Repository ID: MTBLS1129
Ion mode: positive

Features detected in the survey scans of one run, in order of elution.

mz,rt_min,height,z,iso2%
265.596,6.28,4.8e3,-,-
691.461,6.28,4.2e3,-,-
492.738,6.28,4.1e3,-,-
561.145,6.28,4.1e3,1,-
729.416,6.28,4.0e3,-,-
553.208,6.28,3.8e3,1,-
375.206,6.28,3.6e3,-,-
380.336,6.28,3.5e3,-,-
352.304,6.28,3.1e3,-,-
258.130,6.28,3.0e3,-,-
713.441,6.29,2.5e4,1,7
433.233,6.29,7.3e3,1,-
945.524,6.29,6.9e3,1,-
472.212,6.29,6.5e3,-,-
907.576,6.29,3.1e3,1,-
513.261,6.30,1.7e4,2,-
486.298,6.30,9.4e3,2,-
647.435,6.30,6.6e3,-,-
505.274,6.30,6.0e3,2,-
664.725,6.30,5.1e3,-,-
685.391,6.30,4.9e3,1,-
472.767,6.30,3.8e3,-,-
463.762,6.30,3.6e3,2,-
987.570,6.31,2.1e4,1,10
752.944,6.31,5.2e3,1,-
971.588,6.31,3.5e3,1,-
474.747,6.31,3.4e3,-,-
177.957,6.31,1.1e4,-,-
297.146,6.31,8.0e3,2,-
258.643,6.31,7.3e3,-,-
374.188,6.31,7.1e3,2,-
482.735,6.31,7.1e3,2,-
277.665,6.31,6.1e3,-,-
351.200,6.31,5.2e3,3,-
993.121,6.31,3.5e3,-,-
765.979,6.32,2.5e4,2,-
280.170,6.32,2.3e4,2,-
184.072,6.32,2.1e4,-,-
356.526,6.32,1.8e4,3,-
524.299,6.32,1.8e4,2,-
595.258,6.32,1.5e4,1,-
267.943,6.32,1.5e4,-,-
797.478,6.32,1.3e4,2,-
259.658,6.32,1.2e4,2,-
515.545,6.32,1.1e4,-,-
318.616,6.32,1.1e4,2,-
522.795,6.32,1.0e4,2,-
805.466,6.32,1.0e4,2,-
754.988,6.32,9.6e3,2,-
534.788,6.32,9.2e3,1,16
318.118,6.32,9.0e3,-,-
502.003,6.32,8.5e3,-,-
997.675,6.32,8.0e3,1,-
525.297,6.32,7.9e3,2,-
557.288,6.32,7.4e3,-,-
390.337,6.32,6.7e3,1,-
788.981,6.32,6.3e3,2,-
289.675,6.32,6.2e3,2,-
342.336,6.32,5.8e3,-,-
567.262,6.32,4.1e3,-,-
291.616,6.32,3.8e3,-,-
533.786,6.32,3.8e3,-,-
298.144,6.32,3.4e3,-,-
796.972,6.32,3.3e3,-,-
268.318,6.32,3.0e3,-,-
289.177,6.32,1.4e4,2,-
557.796,6.32,1.4e4,2,-
498.087,6.32,1.4e4,-,-
269.643,6.32,1.2e4,2,-
602.272,6.32,1.1e4,-,-
565.782,6.32,9.6e3,1,-
258.640,6.32,7.6e3,-,-
326.109,6.32,7.3e3,2,-
564.770,6.32,6.6e3,-,-
543.273,6.32,6.0e3,2,-
327.121,6.32,3.9e3,-,-
148.531,6.32,3.6e3,-,-
552.263,6.32,3.3e3,-,-
295.641,6.32,3.2e3,-,-
485.775,6.32,3.1e3,-,-
304.608,6.32,3.1e3,-,-
311.620,6.32,3.1e3,-,-
301.633,6.33,1.9e4,2,-
603.408,6.33,9.7e3,-,-
620.690,6.33,9.5e3,-,-
641.366,6.33,6.7e3,1,-
475.216,6.33,6.6e3,-,-
664.242,6.33,5.6e3,-,-
319.610,6.33,3.6e3,-,-
296.623,6.33,3.6e3,-,-
648.269,6.33,3.4e3,1,-
586.302,6.33,8.5e3,-,-
619.263,6.33,6.6e3,1,-
570.263,6.33,4.2e3,-,-
681.233,6.33,3.5e3,-,-
618.247,6.34,8.5e3,-,-
665.256,6.34,5.8e3,-,-
337.272,6.34,4.7e3,-,-
450.355,6.34,3.9e3,-,-
576.655,6.34,1.9e4,-,-
528.319,6.34,7.9e3,2,-
240.096,6.34,3.8e3,-,-
544.337,6.35,2.6e4,1,-
559.382,6.35,1.7e4,-,-
604.435,6.35,4.1e3,1,-
281.158,6.35,7.0e3,-,-
606.307,6.35,5.4e3,1,-
532.618,6.36,2.1e4,-,-
299.164,6.36,4.7e3,-,-
515.357,6.36,2.0e4,-,-
553.311,6.36,1.1e4,1,-
365.134,6.37,1.2e4,1,-
488.583,6.37,9.8e3,-,-
516.384,6.37,9.0e3,1,-
233.190,6.37,3.0e3,-,-
437.204,6.37,1.0e4,-,-
509.284,6.37,9.5e3,1,12
465.259,6.38,8.5e3,1,-
282.903,6.38,4.3e3,-,-
546.361,6.38,3.6e3,-,-
255.945,6.38,1.4e4,-,-
472.359,6.38,1.4e4,1,7
384.289,6.38,5.8e3,-,-
377.207,6.38,4.5e3,1,-
449.502,6.38,4.0e3,-,-
227.127,6.38,3.2e3,-,-
428.332,6.39,1.2e4,1,-
271.154,6.39,1.1e4,1,-
184.002,6.39,9.4e3,-,-
405.467,6.39,7.2e3,-,-
356.278,6.39,7.0e3,1,-
232.927,6.39,6.8e3,-,-
315.180,6.39,5.6e3,1,-
231.907,6.39,4.7e3,-,-
344.873,6.39,3.1e3,-,-
317.207,6.39,2.4e4,1,-
272.933,6.40,7.5e3,-,-
217.104,6.40,4.8e3,-,-
530.323,6.40,3.8e3,-,-
256.954,6.40,3.6e3,-,-
327.250,6.40,3.4e3,1,-
273.914,6.40,3.2e3,-,-
277.216,6.40,6.8e3,1,-
82.014,6.40,3.4e3,-,-
118.064,6.41,1.3e4,1,-
626.388,6.41,3.7e3,-,-
125.086,6.41,3.2e3,-,-
435.307,6.42,8.6e3,2,-
385.188,6.42,4.8e3,-,-
400.548,6.42,3.9e3,-,-
170.096,6.42,3.6e3,-,-
422.323,6.44,6.1e3,-,-
564.261,6.44,5.2e3,-,-
587.162,6.44,4.8e3,1,-
648.212,6.44,3.9e3,1,-
548.281,6.44,3.3e3,1,-
603.229,6.44,3.2e3,-,-
293.621,6.44,3.2e3,-,-
498.229,6.45,1.5e4,-,-
251.642,6.45,1.3e4,2,-
499.783,6.45,1.3e4,-,-
536.228,6.45,1.1e4,1,40
457.202,6.45,1.0e4,-,-
308.294,6.45,9.7e3,1,-
301.607,6.45,9.7e3,2,-
278.604,6.45,8.7e3,-,-
480.817,6.45,8.7e3,-,-
581.249,6.45,6.7e3,1,-
586.242,6.45,6.4e3,-,-
268.636,6.45,5.7e3,-,-
518.755,6.45,5.5e3,-,-
258.130,6.45,3.9e3,-,-
510.264,6.45,3.6e3,2,-
959.600,6.45,3.5e3,1,-
579.224,6.45,3.5e3,-,-
293.617,6.45,3.3e3,-,-
491.293,6.45,3.2e3,-,-
516.236,6.45,3.0e3,-,-
459.246,6.45,1.2e4,-,-
997.556,6.45,9.9e3,1,15
780.552,6.45,4.0e3,-,-
287.609,6.45,3.6e3,-,-
504.213,6.45,3.5e3,-,-
810.597,6.45,3.4e3,1,-
252.643,6.45,3.3e3,-,-
419.251,6.45,3.1e3,-,-
459.241,6.46,1.1e4,-,-
539.782,6.46,3.7e3,-,-
512.316,6.46,5.4e3,2,-
497.247,6.47,1.0e4,2,-
239.636,6.47,7.4e3,-,-
314.642,6.47,7.3e3,2,-
644.262,6.47,7.1e3,1,-
612.322,6.47,3.9e3,1,-
331.125,6.47,3.9e3,-,-
470.384,6.47,3.3e3,-,-
917.593,6.47,3.1e3,-,-
528.363,6.47,1.9e4,1,-
623.298,6.47,1.2e4,1,-
955.542,6.47,1.2e4,1,-
